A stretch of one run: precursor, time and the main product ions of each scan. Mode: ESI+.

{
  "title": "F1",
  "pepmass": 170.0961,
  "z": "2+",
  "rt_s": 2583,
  "data": [[59.061, 6], [68.050, 8], [70.065, 18], [92.049, 4], [93.057, 4], [111.092, 100], [112.076, 4], [170.096, 47]]
}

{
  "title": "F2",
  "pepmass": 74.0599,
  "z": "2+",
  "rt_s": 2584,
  "data": [[56.050, 7], [57.034, 14], [74.060, 100]]
}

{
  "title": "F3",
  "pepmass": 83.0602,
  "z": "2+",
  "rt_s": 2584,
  "data": [[53.002, 2], [53.039, 4], [55.055, 100], [56.050, 4], [83.060, 24]]
}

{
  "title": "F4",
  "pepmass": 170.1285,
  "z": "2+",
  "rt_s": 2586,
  "data": [[59.061, 6], [68.050, 7], [70.065, 16], [92.049, 4], [93.057, 4], [111.092, 100], [112.076, 4], [170.129, 10]]
}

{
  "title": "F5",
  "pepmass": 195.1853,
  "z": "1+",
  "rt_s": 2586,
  "data": [[139.123, 1], [195.186, 100]]
}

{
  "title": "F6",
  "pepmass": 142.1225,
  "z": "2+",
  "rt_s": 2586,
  "data": [[55.055, 37], [57.070, 100], [59.061, 4], [60.045, 10], [69.070, 2], [83.086, 10], [84.081, 8], [100.087, 7], [100.112, 2], [101.096, 3], [114.091, 4], [119.019, 2], [138.742, 2], [139.004, 2], [142.123, 13], [143.964, 2], [147.822, 2], [150.745, 2]]
}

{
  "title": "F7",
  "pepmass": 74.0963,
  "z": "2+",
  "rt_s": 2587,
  "data": [[56.050, 1], [57.034, 1], [74.096, 100]]
}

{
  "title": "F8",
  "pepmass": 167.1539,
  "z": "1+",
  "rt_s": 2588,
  "data": [[111.091, 1], [167.154, 100]]
}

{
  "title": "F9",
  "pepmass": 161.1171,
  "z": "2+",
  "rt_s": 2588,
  "data": [[50.766, 4], [51.767, 4], [52.091, 4], [52.779, 4], [56.442, 4], [57.070, 8], [59.049, 5], [63.185, 4], [76.609, 4], [77.789, 4], [81.309, 4], [87.044, 100], [94.925, 5], [98.276, 4], [104.310, 5], [133.102, 5], [134.012, 5], [141.973, 4]]
}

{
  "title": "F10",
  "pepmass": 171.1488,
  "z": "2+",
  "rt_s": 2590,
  "data": [[55.055, 5], [59.061, 1], [68.050, 3], [70.065, 3], [71.068, 2], [72.044, 56], [83.085, 15], [89.071, 86], [111.080, 1], [111.092, 6], [112.089, 3], [112.095, 20], [153.138, 1], [171.149, 100]]
}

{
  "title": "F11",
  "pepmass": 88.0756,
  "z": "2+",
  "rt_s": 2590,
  "data": [[53.039, 1], [56.050, 1], [60.045, 1], [70.065, 35], [71.049, 2], [72.998, 3], [88.076, 100]]
}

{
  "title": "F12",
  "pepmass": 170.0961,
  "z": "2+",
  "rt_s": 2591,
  "data": [[59.061, 6], [68.050, 8], [70.065, 16], [92.049, 4], [93.057, 5], [111.092, 100], [112.076, 4], [170.096, 51]]
}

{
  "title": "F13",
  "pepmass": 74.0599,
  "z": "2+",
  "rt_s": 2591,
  "data": [[56.050, 7], [57.034, 14], [74.060, 100]]
}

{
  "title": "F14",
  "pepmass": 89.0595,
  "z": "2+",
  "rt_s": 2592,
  "data": [[50.073, 2], [58.029, 40], [58.494, 3], [60.163, 3], [62.223, 2], [71.068, 3], [72.044, 14], [72.081, 5], [73.778, 3], [79.027, 3], [80.763, 3], [81.593, 3], [83.712, 3], [89.060, 100], [93.903, 3], [97.416, 3], [100.296, 3], [100.445, 3]]
}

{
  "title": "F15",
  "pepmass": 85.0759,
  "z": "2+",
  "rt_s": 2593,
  "data": [[50.016, 3], [50.389, 3], [50.795, 4], [55.450, 4], [58.065, 9], [59.358, 3], [67.054, 4], [68.050, 4], [76.702, 5], [85.076, 100]]
}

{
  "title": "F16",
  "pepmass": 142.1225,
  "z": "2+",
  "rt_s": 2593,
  "data": [[54.259, 1], [55.055, 45], [57.070, 100], [59.049, 2], [59.061, 7], [60.045, 9], [70.705, 1], [78.346, 2], [80.061, 1], [83.085, 10], [84.866, 1], [91.293, 1], [100.087, 3], [100.112, 3], [101.096, 4], [114.091, 3], [142.123, 9], [148.211, 2]]
}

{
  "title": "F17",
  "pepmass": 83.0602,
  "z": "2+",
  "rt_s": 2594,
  "data": [[53.002, 2], [53.039, 2], [55.055, 100], [56.050, 5], [83.060, 23]]
}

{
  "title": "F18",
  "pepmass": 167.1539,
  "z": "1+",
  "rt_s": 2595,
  "data": [[110.084, 1], [167.154, 100]]
}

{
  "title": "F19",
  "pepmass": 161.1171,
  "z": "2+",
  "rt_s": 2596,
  "data": [[57.070, 8], [59.049, 8], [64.724, 5], [65.892, 5], [82.066, 6], [87.044, 100], [87.632, 7], [96.704, 6], [108.815, 6], [117.070, 5], [119.085, 6], [124.559, 6], [132.826, 6], [164.281, 6]]
}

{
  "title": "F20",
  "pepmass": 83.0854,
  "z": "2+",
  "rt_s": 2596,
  "data": [[53.003, 2], [53.039, 2], [55.055, 100], [56.050, 6], [83.085, 7]]
}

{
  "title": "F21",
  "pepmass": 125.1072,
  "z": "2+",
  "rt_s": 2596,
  "data": [[60.327, 1], [69.070, 1], [71.417, 1], [79.054, 1], [83.060, 3], [84.081, 6], [94.561, 1], [96.068, 1], [96.081, 6], [100.619, 1], [103.159, 1], [106.630, 1], [110.084, 1], [114.931, 1], [116.081, 1], [125.107, 100], [130.862, 1], [132.761, 1]]
}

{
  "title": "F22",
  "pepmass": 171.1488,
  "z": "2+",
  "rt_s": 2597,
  "data": [[55.054, 4], [59.061, 1], [68.049, 1], [70.065, 1], [71.068, 1], [72.044, 56], [83.085, 16], [89.071, 80], [111.092, 8], [112.095, 19], [171.149, 100]]
}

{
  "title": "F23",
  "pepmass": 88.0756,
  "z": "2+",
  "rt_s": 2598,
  "data": [[53.039, 1], [56.050, 1], [60.045, 1], [70.065, 34], [71.049, 1], [72.998, 3], [88.076, 100], [91.620, 1]]
}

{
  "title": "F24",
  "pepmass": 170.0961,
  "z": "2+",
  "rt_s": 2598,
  "data": [[59.061, 7], [68.050, 9], [70.065, 15], [92.049, 5], [93.057, 4], [111.092, 100], [112.076, 4], [170.096, 54]]
}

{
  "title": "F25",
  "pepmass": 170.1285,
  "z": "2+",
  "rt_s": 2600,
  "data": [[59.061, 6], [68.050, 8], [70.065, 15], [92.049, 4], [93.057, 4], [111.092, 100], [112.076, 4], [170.129, 9]]
}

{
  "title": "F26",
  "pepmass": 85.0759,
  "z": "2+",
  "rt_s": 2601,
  "data": [[51.359, 8], [53.256, 8], [53.500, 8], [53.888, 9], [54.815, 8], [57.234, 8], [58.065, 13], [62.297, 8], [67.054, 11], [68.050, 8], [85.076, 100], [92.323, 9]]
}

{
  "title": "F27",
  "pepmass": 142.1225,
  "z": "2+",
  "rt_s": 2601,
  "data": [[53.003, 2], [55.055, 36], [57.070, 100], [59.061, 4], [60.045, 10], [83.086, 4], [100.087, 2], [100.112, 2], [101.096, 4], [105.475, 2], [108.819, 1], [114.091, 3], [114.270, 1], [119.019, 2], [134.488, 2], [142.123, 7], [147.097, 1], [160.091, 1]]
}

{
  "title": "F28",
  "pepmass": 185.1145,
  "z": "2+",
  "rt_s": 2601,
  "data": [[59.061, 12], [64.868, 8], [72.081, 12], [82.136, 9], [93.070, 8], [94.812, 8], [109.872, 8], [111.080, 8], [120.549, 8], [125.107, 15], [126.111, 79], [129.018, 31], [139.075, 10], [139.091, 9], [170.695, 8], [173.905, 8], [185.115, 100], [200.379, 8]]
}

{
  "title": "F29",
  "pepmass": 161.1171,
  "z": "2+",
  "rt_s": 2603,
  "data": [[51.650, 5], [52.233, 5], [52.524, 4], [57.070, 10], [63.040, 5], [69.535, 5], [71.561, 4], [77.874, 4], [80.996, 5], [87.011, 5], [87.044, 100], [95.496, 4], [96.200, 5], [100.063, 5], [110.430, 6], [140.330, 6], [163.166, 6], [168.206, 5]]
}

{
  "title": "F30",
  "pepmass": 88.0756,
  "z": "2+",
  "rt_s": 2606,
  "data": [[53.039, 1], [56.050, 1], [60.045, 1], [70.065, 35], [71.049, 2], [72.998, 4], [88.076, 100]]
}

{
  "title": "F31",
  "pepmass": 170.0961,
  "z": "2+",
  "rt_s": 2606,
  "data": [[59.061, 6], [68.050, 7], [70.065, 14], [92.049, 4], [93.057, 4], [111.092, 100], [112.076, 4], [170.096, 49]]
}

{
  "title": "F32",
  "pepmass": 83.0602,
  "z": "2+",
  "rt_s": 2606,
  "data": [[53.003, 2], [53.039, 4], [55.055, 100], [56.050, 8], [83.060, 23]]
}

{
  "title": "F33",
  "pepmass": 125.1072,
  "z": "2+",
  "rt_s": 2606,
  "data": [[55.054, 2], [59.409, 1], [65.713, 1], [67.944, 1], [69.070, 1], [69.646, 1], [70.065, 1], [73.113, 1], [74.485, 1], [83.060, 1], [84.081, 8], [96.068, 1], [96.081, 5], [97.065, 1], [110.084, 1], [120.653, 1], [125.107, 100], [135.712, 1]]
}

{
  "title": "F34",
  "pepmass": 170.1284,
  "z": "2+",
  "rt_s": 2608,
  "data": [[59.061, 7], [68.050, 9], [70.065, 16], [92.049, 5], [93.057, 4], [111.092, 100], [112.076, 4], [170.129, 10]]
}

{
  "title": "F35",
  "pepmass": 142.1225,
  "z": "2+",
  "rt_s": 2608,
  "data": [[55.055, 43], [57.070, 100], [59.061, 11], [60.045, 9], [68.040, 2], [83.085, 8], [84.081, 2], [100.087, 9], [101.044, 2], [101.096, 3], [109.124, 2], [110.919, 2], [113.486, 2], [114.091, 3], [115.709, 2], [119.453, 2], [142.123, 9], [155.983, 2]]
}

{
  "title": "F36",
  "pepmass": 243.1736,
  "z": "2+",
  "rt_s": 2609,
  "data": [[113.023, 2], [119.086, 3], [131.085, 2], [142.159, 3], [143.163, 4], [145.101, 4], [155.085, 2], [157.101, 3], [159.117, 3], [161.096, 3], [169.101, 8], [173.096, 3], [173.133, 4], [183.117, 5], [187.112, 4], [187.225, 5], [225.164, 13], [243.174, 100]]
}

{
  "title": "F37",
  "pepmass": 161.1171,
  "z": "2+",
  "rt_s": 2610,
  "data": [[50.063, 4], [54.450, 4], [56.917, 5], [57.070, 13], [58.355, 4], [58.647, 5], [59.049, 7], [59.589, 4], [66.401, 5], [69.034, 5], [69.036, 4], [77.982, 4], [84.413, 5], [87.044, 100], [96.995, 5], [118.895, 5], [145.437, 6], [150.987, 5]]
}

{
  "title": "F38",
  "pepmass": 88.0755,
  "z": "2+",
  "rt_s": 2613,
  "data": [[56.050, 1], [60.045, 1], [70.065, 36], [71.049, 1], [72.998, 4], [88.076, 100]]
}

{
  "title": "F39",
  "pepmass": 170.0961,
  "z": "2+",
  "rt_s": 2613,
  "data": [[59.061, 6], [68.050, 8], [70.065, 15], [92.049, 5], [93.057, 4], [111.092, 100], [112.076, 4], [170.096, 57]]
}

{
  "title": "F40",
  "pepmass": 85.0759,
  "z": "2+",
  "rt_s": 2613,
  "data": [[55.362, 7], [58.065, 11], [68.145, 8], [68.398, 9], [72.217, 7], [79.742, 9], [81.926, 7], [85.076, 100], [90.788, 8], [99.712, 8]]
}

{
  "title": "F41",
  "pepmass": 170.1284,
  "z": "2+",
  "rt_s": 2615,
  "data": [[59.061, 7], [68.050, 9], [70.065, 14], [92.049, 5], [93.057, 4], [111.092, 100], [112.076, 5], [170.129, 9]]
}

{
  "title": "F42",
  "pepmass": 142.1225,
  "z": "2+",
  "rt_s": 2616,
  "data": [[55.055, 39], [57.070, 100], [59.061, 7], [60.045, 8], [83.060, 2], [83.085, 8], [84.081, 2], [84.430, 1], [92.445, 1], [95.849, 2], [100.050, 2], [100.087, 9], [101.096, 7], [114.091, 3], [132.650, 2], [135.688, 2], [142.123, 12], [154.854, 1]]
}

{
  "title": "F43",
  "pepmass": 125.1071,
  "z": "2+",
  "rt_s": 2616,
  "data": [[55.055, 1], [69.034, 1], [73.268, 1], [77.218, 1], [83.060, 1], [84.081, 7], [85.661, 1], [96.068, 1], [96.081, 6], [97.065, 1], [110.084, 1], [125.107, 100]]
}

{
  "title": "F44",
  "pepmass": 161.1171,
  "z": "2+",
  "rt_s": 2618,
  "data": [[57.070, 11], [57.413, 5], [59.776, 5], [63.530, 5], [64.838, 5], [67.496, 5], [79.045, 5], [80.946, 6], [87.044, 100], [94.613, 5], [106.774, 6], [122.152, 6], [129.913, 6], [133.065, 8], [137.128, 6], [177.112, 6]]
}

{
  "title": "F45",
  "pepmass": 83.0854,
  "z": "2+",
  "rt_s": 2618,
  "data": [[53.002, 2], [53.039, 5], [55.055, 100], [56.050, 11], [83.086, 9]]
}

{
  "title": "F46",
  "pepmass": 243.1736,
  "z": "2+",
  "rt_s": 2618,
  "data": [[81.070, 2], [113.023, 4], [131.085, 2], [133.101, 2], [143.086, 2], [145.101, 5], [155.085, 3], [157.101, 3], [159.117, 4], [161.096, 5], [169.101, 9], [173.096, 5], [173.133, 3], [183.117, 7], [187.112, 5], [201.127, 2], [225.164, 17], [243.174, 100]]
}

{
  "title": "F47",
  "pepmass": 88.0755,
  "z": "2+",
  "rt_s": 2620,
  "data": [[56.050, 1], [60.045, 1], [70.065, 31], [71.049, 1], [72.998, 4], [88.076, 100]]
}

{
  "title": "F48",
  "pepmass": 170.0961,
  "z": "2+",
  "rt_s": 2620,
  "data": [[59.061, 6], [68.050, 7], [70.065, 15], [92.049, 5], [93.057, 5], [111.092, 100], [112.076, 4], [170.096, 57]]
}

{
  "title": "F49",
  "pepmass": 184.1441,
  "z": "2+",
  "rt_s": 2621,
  "data": [[59.061, 5], [72.081, 5], [78.862, 1], [84.081, 23], [96.081, 9], [113.107, 5], [125.107, 100], [126.091, 2], [184.145, 7]]
}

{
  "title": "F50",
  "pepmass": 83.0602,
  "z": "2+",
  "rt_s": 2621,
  "data": [[53.002, 4], [53.039, 2], [55.055, 100], [56.050, 6], [83.060, 21]]
}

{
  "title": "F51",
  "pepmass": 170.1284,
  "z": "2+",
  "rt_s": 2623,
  "data": [[59.061, 6], [68.050, 8], [70.065, 17], [92.049, 4], [93.057, 5], [111.092, 100], [112.076, 4], [170.129, 10]]
}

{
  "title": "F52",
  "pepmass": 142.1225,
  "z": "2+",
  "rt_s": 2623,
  "data": [[55.055, 47], [57.070, 100], [59.049, 2], [59.061, 11], [60.045, 9], [71.962, 2], [83.085, 11], [83.953, 2], [84.081, 2], [90.100, 2], [100.087, 9], [101.096, 7], [102.851, 2], [114.091, 4], [114.372, 2], [115.754, 2], [139.062, 2], [142.123, 15]]
}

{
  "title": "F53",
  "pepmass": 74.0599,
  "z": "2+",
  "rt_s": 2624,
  "data": [[56.050, 10], [57.034, 9], [74.060, 100]]
}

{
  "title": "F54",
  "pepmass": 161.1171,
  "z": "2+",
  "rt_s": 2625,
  "data": [[50.726, 6], [53.818, 4], [54.530, 5], [57.070, 9], [58.978, 4], [59.732, 5], [64.931, 5], [65.732, 5], [70.753, 5], [75.487, 5], [87.044, 100], [87.388, 6], [102.624, 5], [109.209, 5], [117.351, 5], [124.742, 6], [172.496, 8], [175.544, 7]]
}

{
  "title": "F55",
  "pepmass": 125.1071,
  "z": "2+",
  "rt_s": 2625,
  "data": [[55.054, 1], [70.065, 1], [83.049, 1], [83.060, 1], [84.081, 6], [96.068, 1], [96.081, 3], [105.893, 1], [110.084, 1], [125.107, 100], [132.337, 1]]
}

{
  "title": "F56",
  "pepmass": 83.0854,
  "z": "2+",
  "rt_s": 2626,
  "data": [[53.003, 2], [53.039, 1], [55.055, 100], [56.050, 7], [83.086, 7]]
}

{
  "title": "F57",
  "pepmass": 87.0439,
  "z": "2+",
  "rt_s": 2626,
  "data": [[50.501, 2], [53.003, 3], [53.140, 3], [55.381, 3], [59.049, 16], [63.674, 3], [69.034, 4], [70.065, 36], [71.169, 3], [78.327, 4], [83.697, 3], [84.935, 3], [87.044, 100], [91.777, 4]]
}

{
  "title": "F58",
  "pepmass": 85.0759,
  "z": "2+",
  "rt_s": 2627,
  "data": [[56.794, 5], [58.065, 9], [65.066, 6], [66.826, 6], [67.054, 6], [68.050, 11], [79.435, 6], [85.076, 100], [89.291, 5], [89.611, 5], [93.663, 5], [104.437, 6]]
}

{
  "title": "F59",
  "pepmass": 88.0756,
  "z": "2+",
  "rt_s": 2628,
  "data": [[53.039, 1], [60.045, 1], [70.065, 31], [71.049, 1], [72.998, 3], [88.076, 100], [91.620, 1]]
}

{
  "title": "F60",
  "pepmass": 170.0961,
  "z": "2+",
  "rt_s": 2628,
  "data": [[59.061, 6], [68.050, 8], [70.065, 15], [92.049, 5], [93.057, 6], [111.092, 100], [112.076, 4], [170.096, 67]]
}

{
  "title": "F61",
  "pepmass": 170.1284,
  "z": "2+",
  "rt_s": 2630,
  "data": [[59.061, 7], [68.050, 7], [70.065, 14], [92.049, 5], [93.057, 5], [111.092, 100], [112.076, 3], [170.129, 8]]
}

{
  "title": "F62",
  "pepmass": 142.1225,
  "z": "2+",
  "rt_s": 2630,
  "data": [[55.055, 42], [57.070, 100], [59.049, 1], [59.061, 9], [59.113, 1], [60.045, 8], [71.085, 1], [82.371, 1], [83.085, 9], [83.147, 1], [84.081, 2], [91.937, 1], [100.051, 2], [100.087, 8], [101.096, 6], [114.091, 3], [142.123, 8], [152.077, 1]]
}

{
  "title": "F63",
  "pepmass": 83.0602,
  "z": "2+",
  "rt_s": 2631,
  "data": [[53.003, 5], [53.039, 3], [55.055, 100], [56.050, 8], [83.060, 25]]
}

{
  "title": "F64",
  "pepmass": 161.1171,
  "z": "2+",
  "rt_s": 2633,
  "data": [[50.624, 6], [56.052, 5], [57.070, 26], [57.853, 6], [74.711, 8], [79.535, 7], [87.044, 100], [99.427, 7], [109.755, 8], [119.086, 8], [124.392, 6], [149.572, 6], [153.844, 7], [166.562, 8]]
}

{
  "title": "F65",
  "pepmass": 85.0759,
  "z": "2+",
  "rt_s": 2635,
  "data": [[50.609, 3], [50.736, 3], [57.070, 4], [57.187, 3], [57.228, 3], [57.309, 3], [60.511, 3], [62.581, 3], [63.138, 3], [68.050, 5], [69.578, 3], [72.174, 3], [74.458, 4], [77.861, 4], [85.076, 100], [91.174, 4]]
}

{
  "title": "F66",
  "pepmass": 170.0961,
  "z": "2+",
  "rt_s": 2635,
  "data": [[59.061, 6], [68.050, 7], [70.065, 14], [92.049, 5], [93.057, 5], [111.092, 100], [112.076, 5], [170.096, 59]]
}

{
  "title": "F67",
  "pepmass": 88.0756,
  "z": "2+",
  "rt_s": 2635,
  "data": [[56.050, 1], [60.045, 1], [61.011, 1], [70.065, 33], [71.049, 1], [72.998, 4], [88.076, 100]]
}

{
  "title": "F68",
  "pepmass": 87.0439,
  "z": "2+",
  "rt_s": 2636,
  "data": [[50.208, 3], [52.342, 2], [59.049, 15], [69.034, 8], [70.065, 32], [75.238, 3], [87.044, 100], [95.258, 3]]
}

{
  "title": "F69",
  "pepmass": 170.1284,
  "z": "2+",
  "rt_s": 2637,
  "data": [[59.061, 5], [68.050, 7], [70.065, 14], [92.049, 5], [93.057, 5], [111.092, 100], [112.076, 4], [170.129, 9]]
}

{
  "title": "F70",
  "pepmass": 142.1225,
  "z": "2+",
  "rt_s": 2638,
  "data": [[50.823, 1], [55.055, 43], [57.070, 100], [59.049, 3], [59.061, 6], [60.045, 8], [83.085, 9], [84.081, 1], [94.858, 1], [100.050, 2], [100.087, 9], [101.096, 7], [103.408, 2], [114.091, 4], [142.123, 7], [148.115, 2], [150.863, 2], [153.421, 1]]
}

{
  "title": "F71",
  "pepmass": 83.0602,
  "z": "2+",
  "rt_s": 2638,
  "data": [[53.002, 4], [53.039, 2], [55.055, 100], [56.050, 8], [83.060, 18]]
}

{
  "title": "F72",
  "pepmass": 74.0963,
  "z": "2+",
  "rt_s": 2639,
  "data": [[56.050, 2], [57.034, 2], [74.096, 100]]
}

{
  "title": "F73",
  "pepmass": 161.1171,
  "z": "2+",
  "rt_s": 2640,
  "data": [[51.858, 5], [57.070, 26], [61.720, 6], [66.344, 6], [66.665, 5], [68.499, 5], [68.796, 6], [73.200, 5], [87.044, 100], [96.995, 8], [105.339, 8], [119.085, 8], [133.101, 7], [149.777, 6], [170.818, 6], [171.191, 7]]
}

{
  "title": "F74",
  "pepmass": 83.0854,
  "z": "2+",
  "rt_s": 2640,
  "data": [[53.003, 2], [53.039, 3], [55.055, 100], [56.050, 10], [83.085, 8]]
}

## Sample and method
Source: Mus musculus
Instrument: Thermo Exactive Plus Orbitrap
Sample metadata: time: 9 h; genotype: wild type; treatment: cystine starvation plus LPS; material: bone marrow-derived macrophages; method: HILIC, positive mode; chromatography: HILIC; XBridge BEH Amide (150 x 2.1mm, 2.5um)
Data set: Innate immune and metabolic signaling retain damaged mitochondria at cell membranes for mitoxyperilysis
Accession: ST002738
